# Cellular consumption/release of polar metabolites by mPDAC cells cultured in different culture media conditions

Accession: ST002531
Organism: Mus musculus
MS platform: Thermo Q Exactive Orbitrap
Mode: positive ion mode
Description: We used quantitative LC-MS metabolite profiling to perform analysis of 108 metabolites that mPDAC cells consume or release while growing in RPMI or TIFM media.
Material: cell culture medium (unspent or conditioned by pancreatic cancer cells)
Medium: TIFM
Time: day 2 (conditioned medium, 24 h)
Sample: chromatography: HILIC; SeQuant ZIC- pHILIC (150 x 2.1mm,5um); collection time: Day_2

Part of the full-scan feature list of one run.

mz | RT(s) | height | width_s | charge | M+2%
711.071 | 549 | 1.2e6 | 13 | 1 | -
122.074 | 551 | 8.6e6 | 7 | - | -
180.108 | 554 | 2.7e6 | 17 | - | -
137.083 | 555 | 1.6e7 | 8 | - | -
130.108 | 555 | 4.3e6 | 6 | - | -
148.118 | 556 | 2.5e7 | 11 | - | -
104.071 | 557 | 8.8e6 | 13 | - | -
110.071 | 557 | 1.2e6 | 5 | - | -
74.060 | 558 | 1.8e6 | 11 | - | -
124.079 | 560 | 5.1e6 | 11 | - | -
102.055 | 560 | 2.6e6 | 9 | - | -
132.077 | 561 | 5.9e8 | 4 | - | -
120.066 | 561 | 7.9e7 | 11 | 1 | 24
162.097 | 561 | 6.4e7 | 9 | - | -
110.072 | 561 | 2.1e6 | 6 | - | -
157.074 | 561 | 2.1e6 | 8 | - | -
115.088 | 561 | 1.7e6 | 11 | - | -
88.076 | 561 | 1.3e6 | 17 | - | -
156.077 | 562 | 2.2e8 | 11 | 1 | -
90.055 | 563 | 6.3e6 | 4 | - | -
124.071 | 563 | 5.2e6 | 20 | - | -
161.094 | 563 | 2.0e6 | 11 | - | -
178.059 | 563 | 1.9e6 | 8 | - | -
336.088 | 564 | 2.7e6 | 9 | - | -
86.097 | 564 | 1.9e6 | 15 | - | -
159.507 | 566 | 2.6e6 | 9 | - | -
258.111 | 567 | 2.3e8 | 15 | 1 | 2
132.071 | 567 | 3.5e7 | 5 | - | -
362.085 | 567 | 4.7e6 | 15 | - | -
424.006 | 567 | 2.5e6 | 20 | - | -
159.566 | 567 | 1.9e6 | 21 | - | -
88.776 | 567 | 9.8e5 | 5 | - | -
90.055 | 568 | 3.3e7 | 6 | - | -
266.138 | 568 | 7.5e6 | 15 | - | -
287.220 | 568 | 1.3e6 | 6 | - | -
132.063 | 569 | 2.2e7 | 9 | - | -
132.058 | 569 | 7.5e6 | 6 | - | -
280.093 | 569 | 4.4e6 | 14 | - | -
250.888 | 569 | 1.9e6 | 20 | - | -
82.647 | 569 | 1.4e6 | 18 | - | -
227.563 | 569 | 1.3e6 | 17 | - | -
98.835 | 569 | 1.1e6 | 9 | - | -
87.603 | 569 | 1.1e6 | 9 | - | -
134.081 | 570 | 2.7e7 | 19 | - | -
389.180 | 570 | 6.2e6 | 11 | - | -
284.107 | 570 | 5.4e6 | 13 | - | -
271.363 | 570 | 1.6e6 | 15 | - | -
119.328 | 570 | 1.5e6 | 14 | - | -
98.839 | 570 | 1.4e6 | 8 | - | -
115.018 | 570 | 1.4e6 | 11 | - | -
283.111 | 570 | 1.3e6 | 12 | - | -
264.963 | 570 | 1.3e6 | 22 | - | -
115.618 | 570 | 1.3e6 | 13 | - | -
221.040 | 570 | 1.3e6 | 25 | - | -
88.810 | 570 | 1.3e6 | 15 | - | -
81.045 | 570 | 1.3e6 | 32 | - | -
90.043 | 570 | 1.2e6 | 17 | - | -
74.232 | 570 | 1.1e6 | 21 | - | -
98.826 | 570 | 1.1e6 | 22 | - | -
70.636 | 570 | 1.1e6 | 11 | - | -
80.151 | 570 | 1.0e6 | 6 | - | -
132.067 | 571 | 1.1e7 | 14 | - | -
159.509 | 571 | 4.7e6 | 17 | - | -
424.024 | 571 | 3.4e6 | 9 | - | -
523.465 | 571 | 2.2e6 | 22 | - | -
264.144 | 571 | 2.0e6 | 11 | - | -
350.420 | 571 | 1.9e6 | 19 | - | -
469.811 | 571 | 1.8e6 | 14 | - | -
165.626 | 571 | 1.6e6 | 12 | - | -
121.901 | 571 | 1.6e6 | 18 | - | -
94.785 | 571 | 1.5e6 | 18 | - | -
437.020 | 571 | 1.5e6 | 17 | - | -
173.115 | 571 | 1.3e6 | 11 | - | -
97.533 | 571 | 1.2e6 | 19 | - | -
343.166 | 571 | 1.2e6 | 17 | - | -
133.074 | 573 | 6.6e7 | 19 | 1 | -
72.056 | 573 | 5.2e6 | 15 | - | -
159.568 | 573 | 2.4e6 | 15 | - | -
98.829 | 573 | 1.7e6 | 6 | - | -
168.776 | 573 | 1.7e6 | 17 | - | -
130.864 | 573 | 1.6e6 | 6 | - | -
245.196 | 573 | 1.6e6 | 17 | - | -
395.817 | 573 | 1.5e6 | 17 | - | -
109.254 | 573 | 1.5e6 | 13 | - | -
86.420 | 573 | 1.4e6 | 19 | - | -
115.996 | 573 | 1.4e6 | 14 | - | -
85.210 | 573 | 1.2e6 | 14 | - | -
109.809 | 573 | 1.1e6 | 22 | - | -
116.006 | 573 | 1.1e6 | 17 | - | -
85.206 | 573 | 1.1e6 | 13 | - | -
79.115 | 573 | 1.0e6 | 21 | - | -
86.032 | 573 | 1.0e6 | 19 | - | -
82.284 | 573 | 1.0e6 | 17 | - | -
132.077 | 574 | 7.1e9 | 19 | 1 | -
263.147 | 574 | 8.4e7 | 12 | 1 | -
87.079 | 574 | 4.8e6 | 17 | - | -
662.504 | 574 | 2.7e6 | 12 | - | -
638.060 | 574 | 2.5e6 | 11 | - | -
865.303 | 574 | 2.5e6 | 9 | - | -
92.482 | 574 | 1.9e6 | 15 | - | -
384.584 | 574 | 1.6e6 | 19 | - | -
216.328 | 574 | 1.5e6 | 18 | - | -
237.908 | 574 | 1.3e6 | 18 | - | -
320.607 | 574 | 1.2e6 | 9 | - | -
75.486 | 574 | 1.2e6 | 15 | - | -
103.912 | 574 | 1.2e6 | 19 | - | -
74.852 | 574 | 1.1e6 | 19 | - | -
360.178 | 574 | 1.1e6 | 20 | - | -
523.458 | 575 | 1.9e6 | 15 | - | -
294.449 | 575 | 1.8e6 | 18 | - | -
128.709 | 575 | 1.8e6 | 22 | - | -
271.378 | 575 | 1.6e6 | 6 | - | -
104.427 | 575 | 1.4e6 | 12 | - | -
312.403 | 575 | 1.4e6 | 19 | - | -
360.173 | 575 | 1.3e6 | 17 | - | -
197.555 | 575 | 1.3e6 | 22 | - | -
102.889 | 575 | 1.1e6 | 14 | - | -
96.145 | 575 | 1.1e6 | 21 | - | -
85.261 | 575 | 1.1e6 | 21 | - | -
132.073 | 576 | 4.2e7 | 7 | - | -
350.414 | 576 | 2.3e6 | 18 | - | -
188.445 | 576 | 1.7e6 | 18 | - | -
205.906 | 576 | 1.5e6 | 8 | - | -
232.649 | 576 | 1.4e6 | 20 | - | -
119.329 | 576 | 1.1e6 | 15 | - | -
106.000 | 576 | 1.1e6 | 8 | - | -
132.084 | 577 | 2.2e7 | 20 | - | -
132.069 | 577 | 1.2e7 | 9 | - | -
132.095 | 577 | 1.1e7 | 18 | - | -
132.060 | 577 | 1.1e7 | 18 | - | -
159.450 | 577 | 2.0e6 | 20 | - | -
662.497 | 577 | 1.7e6 | 8 | - | -
90.055 | 579 | 7.3e7 | 12 | 1 | -
132.063 | 579 | 1.8e7 | 13 | - | -
133.083 | 579 | 1.0e7 | 19 | - | -
132.117 | 579 | 4.4e6 | 7 | - | -
131.082 | 579 | 2.2e6 | 9 | - | -
668.271 | 579 | 1.6e6 | 9 | - | -
586.863 | 579 | 1.4e6 | 12 | - | -
132.065 | 580 | 9.7e6 | 9 | - | -
423.997 | 580 | 2.5e6 | 12 | - | -
753.781 | 580 | 1.8e6 | 19 | - | -
224.260 | 580 | 1.2e6 | 5 | - | -
93.065 | 581 | 4.1e6 | 14 | - | -
72.056 | 581 | 3.5e6 | 7 | - | -
132.055 | 582 | 6.8e6 | 6 | - | -
169.059 | 586 | 4.5e6 | 7 | - | -
174.076 | 586 | 1.8e6 | 9 | - | -
148.118 | 587 | 3.5e6 | 41 | - | -
124.079 | 587 | 1.4e6 | 11 | - | -
159.513 | 587 | 1.3e6 | 8 | - | -
132.073 | 588 | 8.8e6 | 7 | - | -
152.087 | 588 | 1.9e6 | 7 | - | -
147.077 | 589 | 6.3e8 | 7 | 1 | -
293.147 | 589 | 1.2e6 | 8 | - | -
84.045 | 590 | 4.7e6 | 7 | 1 | -
101.071 | 590 | 1.6e6 | 12 | - | -
685.187 | 590 | 1.6e6 | 12 | - | -
110.027 | 590 | 1.3e6 | 13 | - | -
152.094 | 592 | 3.3e8 | 14 | 1 | -
135.067 | 592 | 6.8e7 | 15 | - | -
151.090 | 592 | 9.9e6 | 14 | - | -
147.072 | 592 | 5.1e6 | 6 | - | -
147.083 | 592 | 4.5e6 | 11 | - | -
134.082 | 592 | 4.0e6 | 6 | - | -
153.091 | 592 | 2.1e6 | 13 | - | -
88.058 | 592 | 1.6e6 | 13 | - | -
298.163 | 592 | 1.2e6 | 8 | - | -
424.026 | 592 | 1.1e6 | 9 | - | -
147.057 | 592 | 1.1e6 | 7 | - | -
130.050 | 593 | 2.2e8 | 15 | 1 | -
176.094 | 593 | 5.2e6 | 15 | - | -
147.071 | 593 | 4.5e6 | 13 | - | -
148.074 | 593 | 4.2e6 | 15 | - | -
149.081 | 593 | 3.9e6 | 14 | - | -
147.082 | 593 | 3.9e6 | 12 | - | -
134.064 | 593 | 2.3e6 | 15 | - | -
147.096 | 593 | 1.5e6 | 9 | - | -
147.067 | 593 | 1.3e6 | 9 | - | -
171.077 | 594 | 1.1e7 | 15 | 1 | -
146.093 | 594 | 1.2e6 | 12 | - | -
154.098 | 595 | 1.9e6 | 15 | - | -
254.041 | 595 | 1.3e6 | 13 | - | -
147.087 | 595 | 1.2e6 | 6 | - | -
126.022 | 596 | 4.6e7 | 14 | 1 | 6
143.049 | 596 | 5.8e6 | 14 | - | -
167.049 | 597 | 3.6e6 | 12 | - | -
251.037 | 597 | 2.6e6 | 12 | - | -
190.119 | 597 | 2.2e6 | 14 | - | -
130.046 | 597 | 9.9e5 | 8 | - | -
129.026 | 599 | 1.6e7 | 14 | - | -
146.053 | 599 | 1.4e6 | 17 | - | -
170.053 | 600 | 1.1e6 | 13 | - | -
133.061 | 601 | 1.4e7 | 12 | - | -
182.132 | 601 | 4.5e6 | 12 | - | -
157.098 | 601 | 1.0e6 | 61 | - | -
137.075 | 602 | 3.2e6 | 11 | - | -
104.071 | 603 | 4.1e7 | 5 | - | -
189.124 | 603 | 2.0e6 | 13 | 1 | -
132.072 | 604 | 2.8e6 | 12 | - | -
